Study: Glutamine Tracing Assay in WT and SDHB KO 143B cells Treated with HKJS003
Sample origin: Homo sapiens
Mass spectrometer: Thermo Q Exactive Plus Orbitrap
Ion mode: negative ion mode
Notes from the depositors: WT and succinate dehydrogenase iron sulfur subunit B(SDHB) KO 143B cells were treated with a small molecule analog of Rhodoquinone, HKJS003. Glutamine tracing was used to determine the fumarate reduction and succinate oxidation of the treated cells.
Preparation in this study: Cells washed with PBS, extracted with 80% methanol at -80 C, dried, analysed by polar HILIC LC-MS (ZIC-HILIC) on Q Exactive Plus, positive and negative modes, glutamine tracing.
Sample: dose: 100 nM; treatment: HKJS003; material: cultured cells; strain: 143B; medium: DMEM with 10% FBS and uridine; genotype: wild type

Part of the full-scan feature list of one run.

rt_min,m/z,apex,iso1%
8.20,125.023,1.0e5,-
8.20,132.019,9.7e4,-
8.20,335.095,8.6e4,-
8.20,349.047,7.4e4,-
8.20,556.174,7.1e4,-
8.20,348.107,7.0e4,-
8.20,528.107,6.9e4,-
8.20,299.259,6.8e4,-
8.20,349.117,6.3e4,-
8.21,501.179,7.4e4,-
8.22,152.062,4.6e5,-
8.22,152.055,4.2e5,-
8.22,152.046,3.5e5,-
8.22,123.999,1.9e5,-
8.22,219.064,1.7e5,-
8.22,392.158,1.5e5,-
8.22,117.074,1.5e5,-
8.22,464.141,1.3e5,-
8.22,273.000,9.3e4,-
8.22,271.228,8.6e4,-
8.22,283.075,7.1e4,-
8.22,313.175,6.7e4,-
8.23,465.137,4.6e5,9
8.23,364.092,1.3e5,-
8.23,382.104,8.0e4,-
8.25,286.061,4.0e5,12
8.25,165.019,2.3e5,-
8.25,131.045,2.2e5,-
8.25,146.058,1.6e5,-
8.25,141.091,1.1e5,-
8.25,340.122,1.0e5,-
8.25,149.048,9.7e4,-
8.25,471.070,6.9e4,-
8.25,447.126,1.3e5,-
8.27,103.034,3.8e5,-
8.27,133.064,3.3e5,-
8.27,464.179,2.6e5,12
8.27,361.073,2.2e5,-
8.27,99.044,1.5e5,-
8.27,150.072,1.3e5,-
8.27,105.050,1.3e5,-
8.27,250.095,1.1e5,-
8.27,304.150,1.0e5,-
8.27,364.060,7.9e4,-
8.27,521.034,7.8e4,-
8.27,240.100,7.7e4,-
8.27,499.052,7.5e4,-
8.28,321.123,1.6e5,-
8.28,486.088,7.3e4,-
8.28,452.137,7.2e4,-
8.30,787.118,5.0e5,35
8.30,815.184,4.9e5,-
8.30,89.055,4.4e5,-
8.30,277.088,3.2e5,-
8.30,514.153,2.3e5,40
8.30,105.063,1.9e5,-
8.30,343.109,1.5e5,-
8.30,77.027,1.4e5,-
8.30,180.066,1.4e5,-
8.30,117.068,1.2e5,-
8.30,363.062,1.1e5,-
8.30,221.077,1.0e5,-
8.30,280.106,6.9e4,-
8.32,213.089,4.6e5,-
8.32,228.089,3.9e5,-
8.32,125.003,3.8e5,-
8.32,153.078,3.7e5,-
8.32,169.051,3.7e5,-
8.32,212.094,3.2e5,-
8.32,255.100,3.0e5,-
8.32,237.089,2.8e5,-
8.32,229.084,2.4e5,-
8.32,230.105,2.4e5,-
8.32,241.084,2.3e5,-
8.32,240.089,2.2e5,-
8.32,227.105,2.1e5,-
8.32,199.073,2.1e5,-
8.32,267.100,2.0e5,-
8.32,223.074,1.8e5,-
8.32,266.116,1.8e5,-
8.32,257.079,1.8e5,-
8.32,285.112,1.7e5,-
8.32,251.105,1.7e5,-
8.32,254.105,1.7e5,-
8.32,252.101,1.6e5,-
8.32,246.100,1.6e5,-
8.32,97.110,1.6e5,-
8.32,257.116,1.6e5,-
8.32,224.094,1.6e5,-
8.32,115.029,1.5e5,-
8.32,269.116,1.4e5,-
8.32,239.140,1.3e5,-
8.32,81.952,1.3e5,-
8.32,256.085,1.2e5,-
8.32,236.096,1.1e5,-
8.32,90.031,1.1e5,-
8.32,238.073,1.1e5,-
8.32,281.116,1.0e5,-
8.32,245.115,9.6e4,-
8.32,254.116,9.4e4,-
8.32,252.090,9.4e4,-
8.32,262.095,9.3e4,-
8.32,282.112,9.3e4,-
8.32,264.100,9.3e4,-
8.32,273.111,9.0e4,-
8.32,269.080,8.8e4,-
8.32,270.111,8.7e4,-
8.32,238.085,8.4e4,-
8.32,226.085,8.4e4,-
8.32,391.103,8.3e4,-
8.32,296.127,8.2e4,-
8.32,280.132,8.2e4,-
8.32,279.100,8.1e4,-
8.32,277.095,8.0e4,-
8.32,298.142,7.9e4,-
8.32,271.095,7.9e4,-
8.32,270.100,7.8e4,-
8.32,292.096,7.7e4,-
8.32,254.080,7.4e4,-
8.32,229.073,7.2e4,-
8.32,379.087,6.9e4,-
8.32,278.116,6.9e4,-
8.32,260.079,6.7e4,-
8.32,543.045,6.6e4,23
8.32,408.012,6.5e4,-
8.32,258.111,6.5e4,-
8.32,275.089,7.8e4,-
8.34,124.012,4.8e5,-
8.34,108.011,4.4e5,-
8.34,161.082,3.1e5,-
8.34,103.047,2.9e5,-
8.34,146.054,2.7e5,-
8.34,156.056,2.5e5,-
8.34,139.050,2.1e5,-
8.34,320.124,1.3e5,-
8.34,507.151,1.2e5,-
8.34,303.103,1.1e5,-
8.34,363.161,1.0e5,-
8.34,230.062,6.8e4,-
8.34,280.983,6.5e4,-
8.37,120.019,3.4e5,-
8.37,191.059,3.3e5,-
8.37,117.019,3.0e5,-
8.37,138.030,2.8e5,-
8.37,131.090,2.4e5,-
8.37,234.066,1.6e5,-
8.37,309.111,1.6e5,-
8.37,218.104,1.4e5,-
8.37,253.084,1.4e5,-
8.37,467.128,1.1e5,-
8.37,132.048,8.7e4,-
8.37,286.978,8.2e4,-
8.37,241.181,7.9e4,-
8.37,446.067,7.2e4,-
8.37,301.066,6.4e4,-
8.37,235.069,9.4e4,-
8.37,315.044,7.2e4,-
8.37,568.156,6.4e4,-
8.39,131.083,4.0e5,-
8.39,480.203,1.7e5,-
8.39,171.042,1.7e5,-
8.39,131.070,1.6e5,-
8.39,126.055,1.2e5,-
8.41,131.045,4.7e5,-
8.41,132.042,4.1e5,-
8.41,176.059,3.9e5,-
8.41,232.059,2.6e5,-
8.41,266.089,2.0e5,-
8.41,136.055,1.6e5,-
8.41,297.244,1.5e5,-
8.41,326.131,1.4e5,-
8.41,163.051,1.2e5,-
8.41,103.039,1.1e5,-
8.41,837.165,1.1e5,-
8.41,113.060,9.8e4,-
8.41,155.065,8.9e4,-
8.41,313.072,7.8e4,-
8.41,295.094,7.2e4,-
8.41,318.088,6.9e4,-
8.41,297.973,6.7e4,-
8.41,243.088,6.3e4,-
8.42,494.190,2.1e5,15
8.42,236.079,1.2e5,-
8.42,474.132,1.0e5,-
8.44,341.109,2.4e5,-
8.44,502.198,1.6e5,-
8.44,326.038,1.2e5,-
8.44,173.118,9.4e4,-
8.44,130.094,9.0e4,-
8.44,368.135,8.4e4,-
8.44,296.942,7.1e4,-
8.44,235.075,1.1e5,-
8.44,438.104,7.4e4,-
8.46,182.963,1.1e5,-
8.46,187.073,1.0e5,-
8.46,126.019,8.6e4,-
8.46,140.071,8.1e4,-
8.46,213.149,7.8e4,-
8.46,165.019,7.6e4,-
8.46,459.088,6.3e4,-
8.46,458.091,8.0e4,-
8.48,431.092,3.7e5,-
8.48,437.105,2.9e5,-
8.48,265.083,2.7e5,-
8.48,160.062,2.1e5,-
8.48,147.030,1.9e5,-
8.48,122.024,1.3e5,-
8.48,262.076,1.3e5,-
8.48,218.104,1.1e5,-
8.48,432.089,8.8e4,-
8.48,155.045,8.8e4,-
8.48,118.004,8.5e4,-
8.48,135.038,6.6e4,-
8.48,136.039,6.5e4,-
8.51,264.083,2.2e5,-
8.51,178.061,2.2e5,-
8.51,96.055,2.2e5,-
8.51,262.070,2.1e5,-
8.51,155.035,1.7e5,-
8.51,165.077,1.6e5,-
8.51,143.035,1.4e5,-
8.51,126.030,1.2e5,-
8.51,188.093,1.1e5,-
8.51,187.097,1.1e5,-
8.51,176.082,1.1e5,-
8.51,127.075,1.0e5,-
8.51,321.131,1.0e5,-
8.51,74.992,9.5e4,-
8.51,117.045,9.0e4,-
8.51,123.030,8.9e4,-
8.51,116.927,8.6e4,-
8.51,267.087,8.5e4,-
8.51,119.043,7.7e4,-
8.51,112.998,7.3e4,-
8.51,103.998,6.5e4,-
8.51,334.072,2.5e5,-
8.53,333.076,4.8e5,-
8.53,117.020,2.9e5,-
8.53,166.061,2.5e5,-
8.53,205.073,2.0e5,-
8.53,100.003,1.7e5,-
8.53,104.024,1.6e5,-
8.53,203.057,1.3e5,-
8.53,172.070,1.3e5,-
8.53,219.088,1.2e5,-
8.53,94.040,1.1e5,-
8.53,100.984,1.1e5,-
8.53,154.086,9.8e4,-
8.53,164.065,9.1e4,-
8.53,149.082,7.5e4,-
8.53,227.992,7.3e4,-
8.53,221.068,7.1e4,-
8.53,155.070,7.1e4,-
8.53,333.060,7.0e4,-
8.53,241.121,7.0e4,-
8.54,328.059,3.3e5,-
8.54,243.062,1.2e5,-
8.54,642.158,1.0e5,38
8.56,640.161,2.7e5,-
8.56,646.175,2.2e5,54
8.56,153.066,1.4e5,-
8.56,264.077,1.0e5,-
8.56,663.140,6.3e4,-
8.56,645.178,1.9e5,-
8.56,636.142,7.1e4,-
8.58,129.031,4.9e5,-
8.58,623.195,2.9e5,-
8.58,155.042,2.8e5,-
8.58,305.045,8.2e4,-
8.58,652.300,8.0e4,-
8.58,286.061,4.0e5,-
8.58,623.270,2.8e5,-
8.58,618.253,1.6e5,-
8.58,329.055,8.6e4,-
8.58,646.285,8.2e4,-
8.58,662.144,7.4e4,-
8.60,313.096,4.5e5,-
8.60,148.045,3.4e5,-
8.60,135.030,2.5e5,-
8.60,199.073,2.0e5,-
8.60,132.019,1.9e5,-
8.60,96.976,1.8e5,-
8.60,632.269,1.6e5,57
8.60,117.055,1.5e5,-
8.60,148.062,1.5e5,-
8.60,291.084,1.4e5,-
8.60,225.099,1.4e5,-
8.60,176.058,1.3e5,-
8.60,613.161,1.3e5,-
8.60,244.084,1.1e5,-
8.60,117.045,1.0e5,-
8.60,169.097,1.0e5,-
8.60,101.018,9.9e4,-
8.60,249.090,9.3e4,-
8.60,173.118,8.7e4,-
8.60,220.084,8.3e4,-
8.60,306.054,7.8e4,-
8.60,158.081,7.8e4,-
8.60,344.080,7.8e4,-
8.60,91.039,7.7e4,-
8.60,239.069,7.0e4,-
8.60,227.068,6.9e4,-
8.60,141.091,6.6e4,-
8.60,276.102,6.2e4,-
8.61,618.178,4.4e5,-
8.61,619.176,4.0e5,37
8.61,624.192,3.8e5,49
8.61,637.286,2.6e5,61
8.61,641.158,2.3e5,-
8.61,343.083,1.5e5,-
8.61,288.066,1.4e5,-
8.61,259.095,1.3e5,-
8.61,338.067,1.1e5,-
8.61,254.079,1.0e5,-
8.61,635.143,1.0e5,-
8.61,609.254,1.0e5,-
8.61,329.030,6.8e4,-
8.61,610.253,6.5e4,40
8.63,76.003,3.4e5,-
8.63,94.003,3.2e5,-
8.63,97.039,3.1e5,-
8.63,123.019,2.3e5,-
8.63,162.078,2.2e5,-
8.63,624.268,1.9e5,36
8.63,143.045,1.4e5,-
8.63,152.534,1.4e5,-
8.63,98.035,1.3e5,-
8.63,651.301,1.3e5,-
8.63,137.046,1.2e5,-
8.63,170.996,1.2e5,-
8.63,176.082,1.2e5,-
8.63,160.006,1.1e5,-
8.63,155.540,1.1e5,-
8.63,141.030,1.1e5,-
8.63,79.029,9.8e4,-
8.63,99.044,9.0e4,-
8.63,77.773,8.8e4,-
8.63,76.519,7.4e4,-
8.63,391.148,7.2e4,-
8.63,78.023,6.2e4,-
8.63,278.103,4.2e5,-
8.63,309.069,2.7e5,-
8.63,294.080,1.2e5,-
8.63,614.159,8.6e4,42
8.63,619.253,7.7e4,57
8.65,78.958,2.9e5,-
8.65,115.014,2.2e5,-
8.65,140.046,2.1e5,-
8.65,293.083,2.0e5,-
8.65,177.033,1.3e5,-
8.65,304.061,9.1e4,-
8.65,311.108,2.7e5,25
8.65,311.118,1.2e5,-
8.65,310.919,7.2e4,-
8.67,72.008,1.8e5,-
8.67,273.086,1.4e5,-
8.67,97.110,1.4e5,-
8.67,191.019,1.3e5,-
8.67,335.075,7.8e4,-
8.67,368.011,7.4e4,-
8.70,526.150,3.2e5,-
8.70,521.133,2.5e5,-
8.70,103.058,2.1e5,-
8.70,89.042,1.4e5,-
8.70,326.100,9.1e4,-
8.70,260.092,8.4e4,-
8.70,296.127,7.8e4,-
8.70,527.147,2.2e5,19
8.70,548.132,6.6e4,-
8.72,156.029,2.3e5,-
8.72,110.984,1.7e5,-
8.72,117.029,1.4e5,-
8.72,307.115,1.1e5,-
8.72,360.050,1.1e5,-
8.72,127.075,1.0e5,-
8.72,325.102,8.7e4,-
8.72,250.093,8.5e4,-
8.72,313.175,6.5e4,-
8.72,468.130,1.1e5,-
8.72,522.132,7.6e4,-
8.74,326.112,4.9e5,-
8.74,320.098,3.2e5,-
8.74,75.020,3.1e5,-
8.74,327.109,2.4e5,-
8.74,321.095,2.2e5,-
8.74,115.015,1.7e5,-
8.74,168.027,1.7e5,-
8.74,494.160,1.0e5,-
8.74,227.165,8.7e4,-
8.74,388.101,8.0e4,-
8.74,359.053,7.0e4,-
8.74,250.988,7.0e4,-
8.75,267.073,8.3e4,-
8.75,322.091,6.5e4,-
8.75,309.132,6.4e4,-
8.77,325.115,4.6e5,-
8.77,135.067,3.1e5,-
8.77,248.080,1.6e5,-
8.77,117.074,1.4e5,-
8.77,158.071,1.3e5,-
